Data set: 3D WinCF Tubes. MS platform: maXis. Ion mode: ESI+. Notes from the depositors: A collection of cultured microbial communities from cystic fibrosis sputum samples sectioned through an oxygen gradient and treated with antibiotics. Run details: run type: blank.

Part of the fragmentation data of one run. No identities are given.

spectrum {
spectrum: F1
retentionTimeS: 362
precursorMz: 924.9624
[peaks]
923.404 Th / 4;
923.013 Th / 30;
922.148 Th / 6;
922.011 Th / 100;
921.880 Th / 3;
921.741 Th / 3;
921.107 Th / 4;
907.110 Th / 3;
892.709 Th / 3;
867.019 Th / 3;
866.597 Th / 3;
866.533 Th / 4;
834.016 Th / 3;
759.965 Th / 4;
750.955 Th / 4;
719.975 Th / 3;
601.517 Th / 3;
337.272 Th / 4;
328.161 Th / 5;
247.933 Th / 5;
245.002 Th / 5;
204.086 Th / 4
}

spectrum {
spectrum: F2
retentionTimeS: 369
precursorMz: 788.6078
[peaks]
788.608 Th / 9;
786.606 Th / 14;
680.993 Th / 10;
642.114 Th / 10;
606.740 Th / 9;
605.543 Th / 14;
603.537 Th / 11;
577.148 Th / 13;
570.045 Th / 11;
563.873 Th / 9;
557.838 Th / 11;
554.163 Th / 11;
550.985 Th / 10;
532.920 Th / 13;
520.026 Th / 13;
516.315 Th / 11;
514.713 Th / 10;
513.816 Th / 15;
493.050 Th / 10;
485.277 Th / 9;
414.862 Th / 13;
406.900 Th / 11;
393.321 Th / 11;
391.113 Th / 12;
380.012 Th / 9;
374.237 Th / 9;
342.307 Th / 11;
303.850 Th / 9;
302.894 Th / 11;
300.126 Th / 12;
254.816 Th / 9;
224.881 Th / 10;
204.092 Th / 10;
184.072 Th / 100;
168.040 Th / 11;
124.996 Th / 12
}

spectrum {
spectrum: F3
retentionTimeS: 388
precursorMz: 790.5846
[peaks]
787.389 Th / 6;
751.032 Th / 5;
699.182 Th / 6;
669.017 Th / 6;
662.094 Th / 7;
636.325 Th / 6;
634.791 Th / 8;
617.062 Th / 6;
609.643 Th / 6;
607.774 Th / 5;
605.546 Th / 17;
504.848 Th / 6;
464.344 Th / 6;
458.877 Th / 7;
407.297 Th / 5;
355.215 Th / 8;
336.000 Th / 5;
309.219 Th / 7;
291.211 Th / 6;
265.251 Th / 8;
256.087 Th / 8;
235.183 Th / 6;
233.168 Th / 14;
224.998 Th / 6;
218.903 Th / 5;
212.092 Th / 7;
187.112 Th / 7;
186.077 Th / 5;
185.077 Th / 5;
184.071 Th / 100;
176.063 Th / 6;
175.129 Th / 28;
131.065 Th / 8;
117.086 Th / 21;
99.077 Th / 6;
97.096 Th / 9
}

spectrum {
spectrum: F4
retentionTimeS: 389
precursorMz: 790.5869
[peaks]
775.004 Th / 9;
687.019 Th / 13;
676.224 Th / 12;
651.512 Th / 10;
650.371 Th / 15;
632.954 Th / 9;
609.755 Th / 10;
607.556 Th / 9;
605.553 Th / 15;
593.930 Th / 9;
508.871 Th / 10;
455.286 Th / 10;
434.980 Th / 11;
371.166 Th / 9;
341.300 Th / 11;
338.906 Th / 10;
337.094 Th / 10;
336.878 Th / 9;
332.906 Th / 9;
321.233 Th / 9;
314.267 Th / 12;
292.233 Th / 10;
292.210 Th / 9;
273.201 Th / 9;
233.175 Th / 9;
186.077 Th / 10;
185.064 Th / 9;
184.070 Th / 100;
175.132 Th / 17;
146.978 Th / 9;
141.069 Th / 14;
140.993 Th / 9;
124.085 Th / 9;
123.070 Th / 11;
117.087 Th / 27;
80.945 Th / 14
}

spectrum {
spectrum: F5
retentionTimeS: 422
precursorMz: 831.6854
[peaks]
829.694 Th / 9;
781.487 Th / 11;
773.527 Th / 11;
689.635 Th / 10;
688.651 Th / 10;
687.610 Th / 10;
681.087 Th / 9;
674.953 Th / 10;
667.115 Th / 9;
654.413 Th / 8;
651.106 Th / 9;
650.508 Th / 9;
613.093 Th / 9;
578.137 Th / 9;
575.513 Th / 9;
570.743 Th / 8;
551.513 Th / 11;
545.943 Th / 9;
525.630 Th / 12;
524.441 Th / 10;
502.327 Th / 17;
499.360 Th / 9;
491.987 Th / 9;
491.118 Th / 12;
485.912 Th / 13;
472.155 Th / 9;
332.942 Th / 10;
283.010 Th / 11;
240.009 Th / 10;
207.995 Th / 9;
186.077 Th / 13;
184.122 Th / 15;
184.103 Th / 9;
184.070 Th / 100;
176.063 Th / 11;
108.076 Th / 15
}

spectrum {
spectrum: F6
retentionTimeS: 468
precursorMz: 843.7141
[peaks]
798.494 Th / 10;
786.619 Th / 9;
785.538 Th / 9;
783.626 Th / 11;
783.573 Th / 13;
782.573 Th / 16;
743.820 Th / 14;
734.869 Th / 13;
676.266 Th / 9;
662.626 Th / 14;
661.615 Th / 42;
659.656 Th / 9;
646.626 Th / 10;
579.529 Th / 15;
578.515 Th / 11;
543.490 Th / 9;
506.345 Th / 10;
495.764 Th / 10;
409.965 Th / 11;
389.302 Th / 9;
366.144 Th / 10;
318.315 Th / 12;
281.931 Th / 10;
257.131 Th / 11;
246.102 Th / 9;
220.013 Th / 10;
204.086 Th / 9;
200.896 Th / 9;
186.074 Th / 10;
185.075 Th / 10;
184.070 Th / 100;
181.161 Th / 13;
146.978 Th / 9;
140.060 Th / 9;
107.086 Th / 10;
88.042 Th / 11
}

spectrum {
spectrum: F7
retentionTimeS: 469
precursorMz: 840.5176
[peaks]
838.698 Th / 11;
837.686 Th / 17;
795.559 Th / 11;
784.566 Th / 21;
782.563 Th / 25;
779.603 Th / 10;
778.600 Th / 12;
771.400 Th / 13;
756.565 Th / 13;
725.425 Th / 12;
723.485 Th / 14;
721.586 Th / 15;
721.506 Th / 11;
699.512 Th / 11;
644.635 Th / 11;
606.544 Th / 10;
581.528 Th / 10;
579.542 Th / 17;
577.516 Th / 29;
552.255 Th / 10;
431.033 Th / 11;
413.268 Th / 13;
395.809 Th / 13;
312.233 Th / 14;
265.269 Th / 13;
264.269 Th / 15;
256.841 Th / 12;
233.029 Th / 13;
204.087 Th / 10;
202.233 Th / 12;
186.077 Th / 12;
184.070 Th / 100;
146.188 Th / 15;
145.097 Th / 11;
126.054 Th / 12;
118.087 Th / 13
}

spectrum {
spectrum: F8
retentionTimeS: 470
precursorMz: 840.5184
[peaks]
816.717 Th / 14;
816.496 Th / 12;
784.573 Th / 22;
783.567 Th / 15;
782.565 Th / 15;
780.464 Th / 17;
779.637 Th / 13;
778.606 Th / 21;
774.312 Th / 13;
769.546 Th / 12;
757.558 Th / 13;
756.543 Th / 13;
723.483 Th / 17;
654.603 Th / 12;
629.398 Th / 18;
580.529 Th / 12;
579.531 Th / 16;
578.510 Th / 15;
577.515 Th / 28;
575.502 Th / 17;
525.383 Th / 14;
515.353 Th / 13;
394.982 Th / 13;
370.079 Th / 13;
362.293 Th / 14;
344.326 Th / 13;
298.994 Th / 14;
256.952 Th / 13;
184.069 Th / 100;
181.970 Th / 12;
168.038 Th / 14;
166.169 Th / 16;
155.135 Th / 14;
146.975 Th / 13;
104.101 Th / 17;
86.088 Th / 14
}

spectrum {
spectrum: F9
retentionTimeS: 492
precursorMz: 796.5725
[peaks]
782.555 Th / 12;
776.582 Th / 12;
741.484 Th / 11;
739.483 Th / 19;
737.501 Th / 24;
737.446 Th / 12;
735.501 Th / 16;
701.601 Th / 12;
657.606 Th / 11;
613.480 Th / 12;
612.487 Th / 11;
608.548 Th / 12;
607.563 Th / 15;
605.546 Th / 13;
578.543 Th / 13;
566.335 Th / 14;
551.522 Th / 11;
527.313 Th / 13;
509.283 Th / 12;
506.363 Th / 13;
444.345 Th / 12;
426.226 Th / 13;
389.318 Th / 12;
381.288 Th / 13;
350.264 Th / 14;
341.298 Th / 15;
217.194 Th / 15;
208.127 Th / 17;
185.074 Th / 13;
184.071 Th / 100;
176.060 Th / 12;
146.975 Th / 13;
140.065 Th / 14;
99.937 Th / 11;
93.049 Th / 14;
80.971 Th / 13
}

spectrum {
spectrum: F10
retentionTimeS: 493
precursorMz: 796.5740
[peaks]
794.563 Th / 12;
792.444 Th / 11;
783.575 Th / 29;
782.591 Th / 11;
782.543 Th / 11;
781.557 Th / 13;
780.564 Th / 15;
760.588 Th / 10;
742.594 Th / 12;
738.481 Th / 11;
735.655 Th / 11;
735.585 Th / 12;
725.554 Th / 14;
724.478 Th / 12;
681.948 Th / 17;
655.603 Th / 11;
654.551 Th / 11;
612.479 Th / 13;
610.492 Th / 10;
603.532 Th / 12;
569.276 Th / 14;
562.231 Th / 10;
550.869 Th / 17;
549.470 Th / 11;
540.111 Th / 11;
537.472 Th / 11;
509.454 Th / 11;
341.330 Th / 11;
336.105 Th / 18;
260.098 Th / 15;
254.039 Th / 15;
185.086 Th / 13;
184.095 Th / 21;
184.070 Th / 100;
177.109 Th / 15;
146.977 Th / 11
}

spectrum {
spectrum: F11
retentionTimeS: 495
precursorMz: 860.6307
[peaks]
858.514 Th / 13;
840.556 Th / 14;
782.585 Th / 16;
771.516 Th / 12;
676.679 Th / 12;
676.632 Th / 12;
675.634 Th / 18;
643.545 Th / 13;
604.540 Th / 22;
603.531 Th / 41;
601.516 Th / 14;
575.509 Th / 12;
504.348 Th / 12;
475.214 Th / 11;
342.296 Th / 11;
341.302 Th / 17;
317.238 Th / 10;
293.986 Th / 13;
283.021 Th / 42;
277.208 Th / 13;
267.995 Th / 11;
265.243 Th / 12;
207.211 Th / 11;
204.078 Th / 10;
192.071 Th / 13;
191.067 Th / 12;
186.072 Th / 10;
185.073 Th / 13;
184.114 Th / 11;
184.070 Th / 100;
169.189 Th / 12;
150.979 Th / 12;
146.980 Th / 13;
97.096 Th / 11;
80.941 Th / 12;
65.011 Th / 15
}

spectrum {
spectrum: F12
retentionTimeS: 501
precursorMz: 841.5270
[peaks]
838.684 Th / 10;
838.598 Th / 9;
783.566 Th / 9;
782.707 Th / 10;
782.665 Th / 7;
782.573 Th / 20;
781.557 Th / 10;
780.551 Th / 8;
756.614 Th / 8;
723.482 Th / 8;
722.500 Th / 8;
656.609 Th / 11;
655.562 Th / 7;
645.635 Th / 13;
604.529 Th / 11;
599.486 Th / 8;
582.696 Th / 8;
579.536 Th / 11;
521.463 Th / 11;
501.049 Th / 8;
293.305 Th / 7;
264.263 Th / 12;
247.232 Th / 7;
217.121 Th / 9;
204.084 Th / 13;
185.097 Th / 10;
185.074 Th / 10;
184.071 Th / 100;
176.092 Th / 8;
167.042 Th / 12;
146.976 Th / 8;
124.996 Th / 9;
121.102 Th / 10;
107.082 Th / 9;
95.079 Th / 9;
56.933 Th / 7
}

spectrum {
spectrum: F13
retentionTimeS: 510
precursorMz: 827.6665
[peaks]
773.519 Th / 5;
766.754 Th / 5;
697.118 Th / 6;
687.632 Th / 4;
653.570 Th / 4;
650.595 Th / 5;
641.541 Th / 4;
623.761 Th / 5;
605.547 Th / 4;
598.479 Th / 5;
551.565 Th / 5;
551.501 Th / 10;
528.391 Th / 5;
507.357 Th / 4;
339.050 Th / 4;
325.086 Th / 4;
322.032 Th / 5;
265.275 Th / 5;
264.273 Th / 8;
260.890 Th / 5;
231.086 Th / 5;
218.095 Th / 4;
186.075 Th / 4;
185.073 Th / 12;
184.125 Th / 5;
184.071 Th / 100;
168.066 Th / 4;
154.124 Th / 5;
146.981 Th / 5;
135.113 Th / 5;
124.997 Th / 4;
113.925 Th / 5;
95.083 Th / 7;
86.092 Th / 5;
81.065 Th / 4;
72.960 Th / 7
}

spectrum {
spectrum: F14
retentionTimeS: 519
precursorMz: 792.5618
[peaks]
789.610 Th / 6;
788.615 Th / 3;
607.556 Th / 4;
606.550 Th / 3;
605.549 Th / 13;
185.075 Th / 13;
184.071 Th / 100
}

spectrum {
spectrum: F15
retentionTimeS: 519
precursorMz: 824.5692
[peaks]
824.561 Th / 8;
822.562 Th / 11;
764.601 Th / 9;
757.548 Th / 7;
756.450 Th / 7;
723.488 Th / 8;
709.510 Th / 8;
688.682 Th / 7;
687.608 Th / 7;
685.472 Th / 9;
643.542 Th / 6;
641.521 Th / 8;
640.699 Th / 8;
640.606 Th / 10;
640.478 Th / 6;
629.597 Th / 6;
618.504 Th / 8;
589.506 Th / 8;
574.558 Th / 6;
551.502 Th / 17;
506.349 Th / 6;
382.927 Th / 6;
351.232 Th / 10;
336.145 Th / 8;
326.201 Th / 8;
322.217 Th / 9;
304.175 Th / 7;
264.271 Th / 7;
252.261 Th / 9;
206.050 Th / 7;
204.083 Th / 8;
185.080 Th / 8;
184.070 Th / 100;
164.006 Th / 6;
104.108 Th / 11;
81.066 Th / 12
}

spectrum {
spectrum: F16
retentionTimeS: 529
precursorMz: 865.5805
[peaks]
812.560 Th / 13;
804.565 Th / 13;
782.577 Th / 25;
780.547 Th / 19;
746.479 Th / 13;
740.517 Th / 15;
737.447 Th / 12;
727.575 Th / 16;
708.596 Th / 13;
688.589 Th / 13;
667.491 Th / 14;
660.601 Th / 14;
605.547 Th / 18;
604.541 Th / 27;
603.536 Th / 22;
601.615 Th / 16;
601.530 Th / 13;
578.329 Th / 13;
576.490 Th / 13;
533.269 Th / 13;
520.497 Th / 15;
471.020 Th / 15;
357.196 Th / 13;
353.288 Th / 13;
342.300 Th / 14;
338.351 Th / 12;
286.011 Th / 16;
265.249 Th / 13;
263.924 Th / 16;
248.249 Th / 13;
244.088 Th / 12;
204.084 Th / 26;
184.071 Th / 100;
155.185 Th / 15;
146.978 Th / 12;
121.098 Th / 22
}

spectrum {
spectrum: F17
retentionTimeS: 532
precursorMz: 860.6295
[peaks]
857.725 Th / 15;
811.727 Th / 16;
811.613 Th / 17;
799.511 Th / 16;
770.517 Th / 16;
760.601 Th / 16;
676.634 Th / 45;
675.625 Th / 36;
604.552 Th / 23;
603.537 Th / 60;
601.534 Th / 17;
578.563 Th / 16;
515.457 Th / 16;
487.395 Th / 16;
421.288 Th / 16;
411.391 Th / 18;
383.328 Th / 16;
319.298 Th / 18;
315.961 Th / 15;
311.303 Th / 18;
293.298 Th / 30;
285.998 Th / 21;
283.993 Th / 15;
283.060 Th / 18;
283.021 Th / 32;
282.275 Th / 18;
280.298 Th / 15;
268.008 Th / 16;
263.226 Th / 16;
261.112 Th / 29;
205.104 Th / 20;
185.074 Th / 32;
184.070 Th / 100;
146.980 Th / 21;
101.061 Th / 19;
99.116 Th / 17
}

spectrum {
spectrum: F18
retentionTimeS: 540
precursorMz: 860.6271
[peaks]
857.632 Th / 13;
839.741 Th / 12;
783.567 Th / 14;
781.520 Th / 13;
677.634 Th / 25;
676.793 Th / 14;
676.626 Th / 38;
675.618 Th / 24;
659.666 Th / 12;
605.551 Th / 22;
604.598 Th / 12;
604.535 Th / 17;
603.536 Th / 29;
602.520 Th / 20;
601.508 Th / 14;
596.390 Th / 14;
566.269 Th / 16;
551.448 Th / 12;
540.297 Th / 14;
504.334 Th / 15;
450.746 Th / 16;
362.165 Th / 12;
352.274 Th / 14;
339.298 Th / 12;
317.270 Th / 17;
305.976 Th / 16;
293.285 Th / 12;
287.233 Th / 12;
283.995 Th / 51;
282.004 Th / 13;
266.001 Th / 14;
185.072 Th / 16;
184.071 Th / 100;
123.114 Th / 13;
120.098 Th / 14;
82.924 Th / 13
}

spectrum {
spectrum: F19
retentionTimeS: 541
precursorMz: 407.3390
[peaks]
367.339 Th / 7;
366.171 Th / 11;
355.013 Th / 6;
351.113 Th / 5;
349.205 Th / 12;
347.283 Th / 5;
335.177 Th / 8;
333.095 Th / 5;
326.147 Th / 8;
265.270 Th / 13;
265.243 Th / 7;
265.126 Th / 5;
264.268 Th / 36;
262.260 Th / 9;
250.172 Th / 4;
244.837 Th / 5;
244.200 Th / 8;
243.188 Th / 10;
227.135 Th / 9;
214.092 Th / 10;
208.199 Th / 10;
203.179 Th / 8;
184.071 Th / 100;
182.880 Th / 8;
165.126 Th / 9;
161.134 Th / 10;
157.085 Th / 6;
157.013 Th / 11;
149.133 Th / 12;
125.014 Th / 9;
124.992 Th / 5;
124.974 Th / 9;
95.081 Th / 10;
94.084 Th / 8
}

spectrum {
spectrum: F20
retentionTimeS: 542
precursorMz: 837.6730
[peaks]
834.705 Th / 5;
834.603 Th / 5;
833.709 Th / 5;
833.643 Th / 5;
827.638 Th / 5;
782.569 Th / 13;
780.542 Th / 7;
778.616 Th / 9;
776.515 Th / 8;
744.969 Th / 4;
741.603 Th / 4;
723.478 Th / 5;
631.584 Th / 6;
621.488 Th / 5;
580.531 Th / 5;
579.536 Th / 11;
578.266 Th / 5;
574.515 Th / 5;
566.363 Th / 4;
395.034 Th / 6;
339.217 Th / 5;
334.133 Th / 4;
322.003 Th / 5;
298.108 Th / 6;
264.269 Th / 4;
263.236 Th / 4;
262.057 Th / 5;
218.227 Th / 5;
187.079 Th / 5;
185.082 Th / 5;
184.071 Th / 100;
178.102 Th / 4;
172.082 Th / 6;
170.098 Th / 4;
146.973 Th / 7;
86.091 Th / 5
}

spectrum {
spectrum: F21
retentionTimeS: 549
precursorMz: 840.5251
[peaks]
838.693 Th / 10;
838.622 Th / 18;
837.668 Th / 14;
836.734 Th / 10;
836.613 Th / 15;
806.428 Th / 10;
785.593 Th / 10;
784.583 Th / 18;
783.568 Th / 20;
782.566 Th / 36;
725.490 Th / 15;
724.474 Th / 9;
723.486 Th / 19;
655.553 Th / 10;
630.386 Th / 10;
599.481 Th / 10;
579.537 Th / 9;
578.513 Th / 13;
577.523 Th / 12;
568.404 Th / 12;
366.132 Th / 17;
285.997 Th / 9;
267.273 Th / 10;
264.267 Th / 12;
257.227 Th / 12;
247.204 Th / 11;
207.993 Th / 11;
206.045 Th / 12;
204.081 Th / 11;
184.072 Th / 100;
125.012 Th / 9;
124.996 Th / 11;
113.137 Th / 12;
104.982 Th / 10;
95.081 Th / 10;
86.092 Th / 11
}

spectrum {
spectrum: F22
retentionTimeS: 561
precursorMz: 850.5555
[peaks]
846.700 Th / 11;
829.623 Th / 8;
790.537 Th / 8;
784.584 Th / 8;
783.567 Th / 22;
782.560 Th / 19;
781.543 Th / 9;
754.539 Th / 9;
736.368 Th / 10;
689.037 Th / 10;
670.594 Th / 8;
666.572 Th / 8;
662.611 Th / 8;
661.599 Th / 13;
599.510 Th / 8;
577.524 Th / 10;
576.518 Th / 10;
575.500 Th / 8;
448.807 Th / 9;
305.979 Th / 11;
283.996 Th / 8;
283.013 Th / 8;
279.078 Th / 10;
268.006 Th / 8;
265.253 Th / 9;
188.116 Th / 8;
185.072 Th / 20;
184.108 Th / 11;
184.070 Th / 100;
164.004 Th / 10;
150.050 Th / 9;
146.977 Th / 16;
135.112 Th / 8;
123.112 Th / 9;
117.091 Th / 11;
83.078 Th / 10
}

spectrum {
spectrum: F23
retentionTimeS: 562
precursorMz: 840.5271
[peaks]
838.673 Th / 8;
784.567 Th / 8;
783.562 Th / 12;
782.668 Th / 7;
782.568 Th / 36;
781.626 Th / 7;
778.652 Th / 14;
724.496 Th / 13;
660.468 Th / 7;
659.600 Th / 8;
603.540 Th / 8;
603.435 Th / 8;
581.533 Th / 8;
579.529 Th / 10;
566.203 Th / 7;
547.236 Th / 7;
512.177 Th / 7;
409.216 Th / 9;
324.008 Th / 7;
313.267 Th / 7;
309.300 Th / 9;
297.100 Th / 12;
279.089 Th / 14;
264.259 Th / 7;
262.051 Th / 7;
261.078 Th / 8;
251.085 Th / 8;
242.145 Th / 8;
185.073 Th / 17;
184.103 Th / 9;
184.071 Th / 100;
173.920 Th / 7;
165.156 Th / 7;
146.982 Th / 9;
95.079 Th / 9;
86.093 Th / 18
}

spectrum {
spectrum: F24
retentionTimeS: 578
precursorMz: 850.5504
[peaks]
848.566 Th / 13;
846.620 Th / 26;
846.440 Th / 13;
807.996 Th / 20;
796.570 Th / 14;
794.592 Th / 23;
783.563 Th / 25;
782.568 Th / 56;
780.643 Th / 14;
780.553 Th / 18;
779.544 Th / 15;
749.524 Th / 14;
725.495 Th / 13;
722.542 Th / 15;
676.246 Th / 13;
662.618 Th / 20;
609.334 Th / 13;
582.496 Th / 14;
575.441 Th / 15;
560.236 Th / 13;
478.323 Th / 14;
340.284 Th / 14;
309.301 Th / 13;
305.974 Th / 18;
283.988 Th / 15;
279.075 Th / 13;
268.001 Th / 13;
248.249 Th / 13;
216.920 Th / 14;
203.128 Th / 14;
189.109 Th / 16;
185.071 Th / 21;
184.072 Th / 100;
146.981 Th / 27;
133.098 Th / 18;
133.082 Th / 13
}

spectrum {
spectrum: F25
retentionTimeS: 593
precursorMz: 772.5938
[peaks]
772.604 Th / 24;
770.600 Th / 7;
770.549 Th / 8;
763.597 Th / 9;
762.680 Th / 6;
762.625 Th / 6;
762.587 Th / 18;
761.586 Th / 7;
760.577 Th / 14;
759.575 Th / 14;
758.684 Th / 7;
758.565 Th / 20;
756.551 Th / 9;
754.790 Th / 6;
724.035 Th / 7;
634.511 Th / 6;
632.570 Th / 7;
631.557 Th / 8;
630.562 Th / 12;
629.538 Th / 13;
627.535 Th / 11;
601.518 Th / 6;
445.214 Th / 6;
407.297 Th / 6;
382.298 Th / 6;
341.338 Th / 6;
341.308 Th / 10;
272.177 Th / 6;
259.233 Th / 6;
195.000 Th / 7;
185.075 Th / 18;
184.070 Th / 100;
164.004 Th / 6;
146.983 Th / 6;
124.994 Th / 6;
117.088 Th / 6
}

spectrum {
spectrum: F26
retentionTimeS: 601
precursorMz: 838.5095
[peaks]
836.649 Th / 12;
835.690 Th / 8;
783.564 Th / 11;
782.569 Th / 16;
781.749 Th / 10;
781.666 Th / 8;
781.562 Th / 12;
780.555 Th / 41;
775.504 Th / 10;
726.564 Th / 8;
723.500 Th / 12;
721.472 Th / 12;
703.568 Th / 9;
580.567 Th / 8;
465.222 Th / 9;
438.283 Th / 8;
427.238 Th / 12;
402.318 Th / 8;
339.108 Th / 9;
313.260 Th / 9;
283.992 Th / 8;
282.008 Th / 10;
279.086 Th / 15;
269.723 Th / 9;
233.085 Th / 12;
215.181 Th / 8;
213.011 Th / 11;
186.074 Th / 11;
184.072 Th / 100;
178.119 Th / 9;
175.128 Th / 10;
146.983 Th / 17;
146.937 Th / 10;
115.074 Th / 10;
101.073 Th / 12;
93.074 Th / 9
}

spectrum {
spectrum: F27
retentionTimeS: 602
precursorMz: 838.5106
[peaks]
835.668 Th / 12;
835.620 Th / 15;
804.387 Th / 15;
782.627 Th / 11;
782.560 Th / 23;
781.547 Th / 26;
780.557 Th / 45;
778.615 Th / 12;
776.592 Th / 21;
775.127 Th / 12;
722.480 Th / 10;
721.374 Th / 11;
701.602 Th / 13;
674.602 Th / 10;
667.512 Th / 10;
541.166 Th / 11;
524.364 Th / 12;
492.146 Th / 10;
409.211 Th / 10;
402.134 Th / 9;
366.163 Th / 14;
310.193 Th / 11;
301.964 Th / 13;
298.098 Th / 14;
297.097 Th / 40;
279.084 Th / 50;
268.266 Th / 12;
227.908 Th / 13;
207.996 Th / 12;
184.071 Th / 100;
146.978 Th / 20;
117.087 Th / 13;
87.038 Th / 12;
86.098 Th / 12;
85.096 Th / 15;
61.029 Th / 11
}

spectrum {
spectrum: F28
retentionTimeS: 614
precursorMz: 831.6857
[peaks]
828.646 Th / 7;
827.599 Th / 7;
774.516 Th / 6;
771.477 Th / 9;
708.547 Th / 9;
691.643 Th / 6;
671.585 Th / 7;
651.598 Th / 6;
649.497 Th / 10;
647.589 Th / 6;
647.493 Th / 7;
597.502 Th / 6;
553.419 Th / 6;
515.281 Th / 7;
483.230 Th / 6;
442.382 Th / 6;
411.371 Th / 7;
340.302 Th / 7;
339.287 Th / 6;
306.987 Th / 6;
285.017 Th / 6;
265.271 Th / 6;
259.242 Th / 6;
247.113 Th / 6;
189.066 Th / 7;
186.066 Th / 7;
185.094 Th / 7;
185.074 Th / 9;
184.072 Th / 100;
166.095 Th / 6;
146.976 Th / 6;
131.033 Th / 7;
104.102 Th / 7;
93.066 Th / 6;
87.040 Th / 6;
45.055 Th / 7
}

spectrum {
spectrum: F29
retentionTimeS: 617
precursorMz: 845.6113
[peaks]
845.609 Th / 100;
805.046 Th / 14;
788.508 Th / 14;
786.554 Th / 13;
785.603 Th / 13;
785.521 Th / 15;
784.563 Th / 16;
782.570 Th / 25;
781.557 Th / 35;
780.551 Th / 78;
723.492 Th / 17;
721.482 Th / 28;
707.643 Th / 14;
662.604 Th / 17;
661.613 Th / 14;
657.571 Th / 18;
600.504 Th / 19;
598.537 Th / 13;
597.488 Th / 48;
577.507 Th / 13;
402.936 Th / 13;
309.010 Th / 14;
281.087 Th / 13;
279.217 Th / 15;
279.077 Th / 31;
265.275 Th / 14;
255.228 Th / 12;
234.285 Th / 13;
222.008 Th / 13;
185.078 Th / 15;
184.072 Th / 86;
184.047 Th / 13;
167.994 Th / 13;
146.976 Th / 47;
111.114 Th / 12;
86.093 Th / 16
}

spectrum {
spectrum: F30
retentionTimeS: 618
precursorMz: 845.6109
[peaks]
845.609 Th / 25;
842.707 Th / 8;
841.634 Th / 9;
788.525 Th / 8;
784.557 Th / 8;
781.548 Th / 25;
780.551 Th / 36;
733.511 Th / 8;
725.555 Th / 9;
724.494 Th / 9;
721.478 Th / 27;
719.457 Th / 8;
660.631 Th / 8;
611.592 Th / 9;
599.534 Th / 8;
598.491 Th / 8;
597.152 Th / 8;
415.335 Th / 10;
408.236 Th / 8;
397.380 Th / 9;
323.324 Th / 10;
298.099 Th / 7;
297.091 Th / 24;
280.090 Th / 9;
279.082 Th / 15;
225.102 Th / 10;
203.130 Th / 9;
201.124 Th / 8;
197.087 Th / 9;
184.070 Th / 100;
181.100 Th / 9;
169.189 Th / 7;
148.002 Th / 8;
146.977 Th / 18;
139.060 Th / 9;
86.091 Th / 13
}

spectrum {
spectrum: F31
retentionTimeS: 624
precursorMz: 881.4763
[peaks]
881.489 Th / 18;
878.505 Th / 11;
847.481 Th / 15;
736.568 Th / 12;
722.508 Th / 11;
721.494 Th / 12;
702.582 Th / 12;
701.518 Th / 12;
643.435 Th / 12;
607.554 Th / 11;
603.544 Th / 18;
603.411 Th / 14;
577.479 Th / 16;
527.154 Th / 12;
399.166 Th / 11;
381.155 Th / 11;
336.168 Th / 13;
325.094 Th / 11;
306.982 Th / 11;
305.978 Th / 100;
303.982 Th / 24;
297.090 Th / 13;
291.188 Th / 15;
290.083 Th / 11;
289.975 Th / 16;
288.987 Th / 12;
288.167 Th / 14;
284.953 Th / 11;
269.005 Th / 13;
268.003 Th / 11;
207.997 Th / 27;
193.084 Th / 14;
164.029 Th / 17;
117.087 Th / 11;
105.063 Th / 12;
89.054 Th / 14
}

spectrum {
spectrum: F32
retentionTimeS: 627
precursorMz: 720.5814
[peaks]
716.554 Th / 8;
677.454 Th / 9;
666.499 Th / 15;
622.544 Th / 11;
580.528 Th / 9;
579.524 Th / 20;
578.519 Th / 25;
577.514 Th / 47;
576.618 Th / 11;
576.510 Th / 14;
575.514 Th / 15;
567.466 Th / 7;
542.479 Th / 8;
532.589 Th / 8;
497.340 Th / 9;
461.251 Th / 8;
389.196 Th / 9;
353.224 Th / 8;
340.324 Th / 9;
340.291 Th / 11;
339.924 Th / 9;
335.242 Th / 8;
309.296 Th / 8;
239.239 Th / 10;
237.211 Th / 7;
221.132 Th / 9;
193.155 Th / 11;
185.113 Th / 8;
185.067 Th / 10;
184.070 Th / 100;
162.049 Th / 9;
156.139 Th / 11;
146.975 Th / 7;
124.996 Th / 11;
111.998 Th / 12;
109.111 Th / 10
}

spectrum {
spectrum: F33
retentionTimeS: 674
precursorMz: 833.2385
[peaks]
831.600 Th / 13;
830.584 Th / 15;
829.571 Th / 15;
797.573 Th / 14;
773.511 Th / 18;
771.479 Th / 19;
638.669 Th / 16;
625.515 Th / 14;
564.057 Th / 17;
504.097 Th / 13;
430.083 Th / 15;
418.994 Th / 13;
415.023 Th / 14;
358.072 Th / 16;
356.111 Th / 21;
356.075 Th / 21;
355.070 Th / 100;
344.973 Th / 16;
301.050 Th / 14;
299.059 Th / 62;
297.106 Th / 15;
295.099 Th / 15;
281.049 Th / 35;
256.953 Th / 14;
239.091 Th / 39;
225.037 Th / 13;
184.069 Th / 54;
167.056 Th / 16;
149.036 Th / 14;
148.069 Th / 16;
147.063 Th / 15;
139.954 Th / 15;
104.112 Th / 15;
101.097 Th / 13;
101.065 Th / 14;
89.054 Th / 16
}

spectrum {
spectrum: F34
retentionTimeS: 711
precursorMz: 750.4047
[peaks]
750.394 Th / 9;
747.515 Th / 17;
712.377 Th / 9;
711.378 Th / 19;
710.379 Th / 48;
709.380 Th / 100;
708.553 Th / 10;
634.582 Th / 11;
626.056 Th / 10;
607.552 Th / 9;
577.511 Th / 10;
559.515 Th / 8;
538.436 Th / 8;
467.407 Th / 14;
461.252 Th / 10;
454.340 Th / 9;
435.216 Th / 8;
425.907 Th / 9;
410.867 Th / 8;
409.876 Th / 9;
409.007 Th / 8;
339.284 Th / 12;
311.261 Th / 9;
268.112 Th / 8;
208.894 Th / 9;
206.965 Th / 8;
199.093 Th / 9;
191.023 Th / 10;
185.066 Th / 9;
184.075 Th / 55;
176.066 Th / 11;
173.129 Th / 8;
164.924 Th / 9;
158.954 Th / 10;
90.959 Th / 9;
85.068 Th / 8
}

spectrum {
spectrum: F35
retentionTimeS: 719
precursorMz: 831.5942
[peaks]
831.593 Th / 100;
829.621 Th / 25;
827.337 Th / 15;
786.631 Th / 12;
773.502 Th / 16;
756.047 Th / 13;
747.500 Th / 20;
664.434 Th / 12;
653.895 Th / 12;
649.518 Th / 15;
647.503 Th / 13;
646.510 Th / 22;
642.538 Th / 17;
509.244 Th / 12;
433.882 Th / 13;
377.223 Th / 12;
357.779 Th / 16;
339.291 Th / 15;
326.097 Th / 12;
316.000 Th / 16;
311.279 Th / 13;
309.082 Th / 14;
307.088 Th / 15;
296.987 Th / 14;
293.050 Th / 12;
267.124 Th / 19;
266.280 Th / 14;
251.088 Th / 13;
233.027 Th / 14;
222.086 Th / 13;
221.079 Th / 12;
147.014 Th / 12;
146.979 Th / 15;
120.965 Th / 13;
113.057 Th / 12;
111.112 Th / 15
}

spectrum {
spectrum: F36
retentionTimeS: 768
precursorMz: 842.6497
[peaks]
842.637 Th / 27;
840.615 Th / 22;
830.536 Th / 14;
784.571 Th / 13;
783.609 Th / 14;
783.569 Th / 15;
782.566 Th / 14;
780.541 Th / 16;
733.464 Th / 13;
721.486 Th / 14;
709.258 Th / 16;
597.488 Th / 13;
506.780 Th / 13;
409.219 Th / 18;
371.171 Th / 15;
323.218 Th / 15;
298.108 Th / 25;
297.096 Th / 100;
290.131 Th / 14;
281.092 Th / 14;
280.087 Th / 25;
279.085 Th / 90;
261.067 Th / 13;
251.090 Th / 13;
236.102 Th / 17;
235.116 Th / 13;
235.095 Th / 17;
226.957 Th / 14;
217.090 Th / 16;
210.051 Th / 15;
208.099 Th / 13;
207.094 Th / 13;
203.842 Th / 14;
203.162 Th / 16;
184.072 Th / 32;
179.096 Th / 15
}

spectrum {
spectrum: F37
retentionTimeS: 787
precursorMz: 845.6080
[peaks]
845.602 Th / 100;
843.643 Th / 12;
786.577 Th / 16;
782.544 Th / 13;
781.562 Th / 12;
780.554 Th / 15;
777.506 Th / 12;
775.551 Th / 12;
725.566 Th / 14;
721.467 Th / 23;
709.419 Th / 14;
663.597 Th / 12;
661.608 Th / 11;
598.633 Th / 12;
527.335 Th / 11;
525.994 Th / 12;
470.933 Th / 11;
336.232 Th / 12;
327.016 Th / 11;
321.999 Th / 16;
306.941 Th / 13;
299.107 Th / 12;
298.096 Th / 14;
297.098 Th / 19;
280.091 Th / 12;
279.084 Th / 12;
272.104 Th / 13;
267.000 Th / 12;
206.022 Th / 12;
185.070 Th / 12;
184.067 Th / 12;
164.987 Th / 11;
148.987 Th / 12;
146.978 Th / 19;
125.030 Th / 17;
101.067 Th / 14
}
